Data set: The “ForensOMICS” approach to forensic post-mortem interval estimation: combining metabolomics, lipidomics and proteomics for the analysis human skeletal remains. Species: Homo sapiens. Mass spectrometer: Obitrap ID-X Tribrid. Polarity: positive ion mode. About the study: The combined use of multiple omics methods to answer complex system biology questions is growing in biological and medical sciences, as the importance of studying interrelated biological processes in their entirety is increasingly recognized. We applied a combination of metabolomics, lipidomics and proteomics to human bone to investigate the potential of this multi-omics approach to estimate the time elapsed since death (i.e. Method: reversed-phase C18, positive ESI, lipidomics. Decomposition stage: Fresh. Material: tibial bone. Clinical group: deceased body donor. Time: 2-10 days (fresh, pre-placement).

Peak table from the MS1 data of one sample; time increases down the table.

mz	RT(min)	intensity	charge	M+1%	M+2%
1082.8060	9.44	7.2e5	-	-	-
596.5112	9.44	7.2e5	-	-	-
524.3757	9.44	6.9e5	-	-	-
842.0268	9.44	6.8e5	-	-	-
954.7957	9.45	3.7e6	1	76	-
771.6118	9.45	2.3e6	-	-	-
775.6452	9.45	1.1e6	-	-	-
578.4144	9.45	9.0e5	-	-	-
888.6138	9.45	7.9e5	-	-	-
528.4073	9.45	7.9e5	-	-	-
883.7001	9.46	3.5e6	1	47	-
855.6688	9.46	2.3e6	-	-	-
1010.8540	9.46	7.9e5	-	-	-
593.0894	9.46	7.8e5	-	-	-
837.7367	9.46	7.0e5	-	-	-
823.7201	9.46	6.9e5	-	-	-
783.6913	9.46	6.8e5	-	-	-
607.7650	9.47	1.0e6	-	-	-
1130.2961	9.47	9.8e5	1	102	89
815.6759	9.47	8.2e5	-	-	-
823.6430	9.47	7.9e5	-	-	-
931.6368	9.47	7.8e5	-	-	-
745.5905	9.47	7.1e5	-	-	-
601.4714	9.47	6.9e5	-	-	-
776.5738	9.47	6.8e5	-	-	-
811.6855	9.49	1.7e6	-	-	-
967.6654	9.49	1.0e6	2	96	-
568.7356	9.49	1.0e6	-	-	-
775.9876	9.49	9.1e5	-	-	-
773.6665	9.49	6.9e5	-	-	-
808.7028	9.50	4.1e6	1	55	-
832.2412	9.50	3.3e6	1	80	69
856.6711	9.50	1.2e6	-	-	-
636.4472	9.52	9.0e5	-	-	-
552.3533	9.52	7.9e5	-	-	-
624.9587	9.52	7.4e5	-	-	-
882.6880	9.52	2.1e6	-	-	-
770.6514	9.52	9.2e5	-	-	-
977.7416	9.52	7.5e5	-	-	-
469.3620	9.52	6.9e5	-	-	-
797.6272	9.53	2.2e6	1	56	-
787.6458	9.53	1.5e6	1	60	-
837.7000	9.53	1.5e6	-	-	-
999.8053	9.53	1.4e6	-	-	-
912.7871	9.53	1.1e6	1	60	-
493.3903	9.53	9.4e5	-	-	-
703.5403	9.53	7.9e5	-	-	-
841.6910	9.53	7.7e5	-	-	-
772.6155	9.54	3.4e6	1	38	-
1006.8288	9.54	3.4e6	1	69	-
799.6833	9.54	2.2e6	1	45	-
684.5629	9.54	1.3e6	-	-	-
1034.8600	9.54	9.9e5	-	-	-
857.6824	9.54	8.9e5	-	-	-
1017.8161	9.54	8.8e5	-	-	-
881.6846	9.55	4.0e6	-	-	-
966.8343	9.55	2.1e6	-	-	-
974.7512	9.55	1.6e6	1	71	-
813.6603	9.55	1.0e6	1	66	-
943.7575	9.55	8.9e5	-	-	-
798.0002	9.55	8.8e5	-	-	-
594.9480	9.55	8.1e5	-	-	-
839.6760	9.56	7.9e5	1	74	-
523.0021	9.57	8.4e5	-	-	-
910.1254	9.59	9.8e5	-	-	-
757.0372	9.59	9.0e5	-	-	-
967.8402	9.59	8.5e5	-	-	-
612.4280	9.59	8.4e5	-	-	-
680.5833	9.59	7.5e5	-	-	-
651.1228	9.59	7.1e5	-	-	-
907.7001	9.60	2.9e6	1	66	-
634.6144	9.60	1.8e6	1	36	-
916.7653	9.60	8.3e5	-	-	-
597.7524	9.60	7.0e5	-	-	-
841.7178	9.61	8.6e5	-	-	-
612.7624	9.62	7.1e5	-	-	-
738.6257	9.62	6.8e5	-	-	-
837.6857	9.63	2.5e6	1	45	-
563.7385	9.64	8.4e5	-	-	-
942.7930	9.65	1.4e6	1	35	-
833.6392	9.65	9.4e5	-	-	-
968.8114	9.65	3.1e6	1	52	29
798.6809	9.65	1.9e6	-	-	-
608.5989	9.65	1.3e6	-	-	-
756.6721	9.65	1.1e6	-	-	-
990.8348	9.66	4.0e6	1	63	-
782.6878	9.66	3.4e6	1	40	-
796.6671	9.66	3.3e6	-	-	-
822.6824	9.66	2.0e6	-	-	-
946.1549	9.66	1.5e6	-	-	-
969.7726	9.66	1.4e6	-	-	-
598.0872	9.66	1.1e6	-	-	-
1001.8207	9.66	1.0e6	-	-	-
1018.8664	9.66	9.9e5	1	86	-
865.6893	9.66	9.1e5	-	-	-
789.6164	9.66	9.0e5	-	-	-
952.7633	9.66	7.1e5	-	-	-
590.5875	9.66	6.6e5	-	-	-
967.6656	9.67	6.8e5	-	-	-
998.8027	9.68	1.9e6	-	-	-
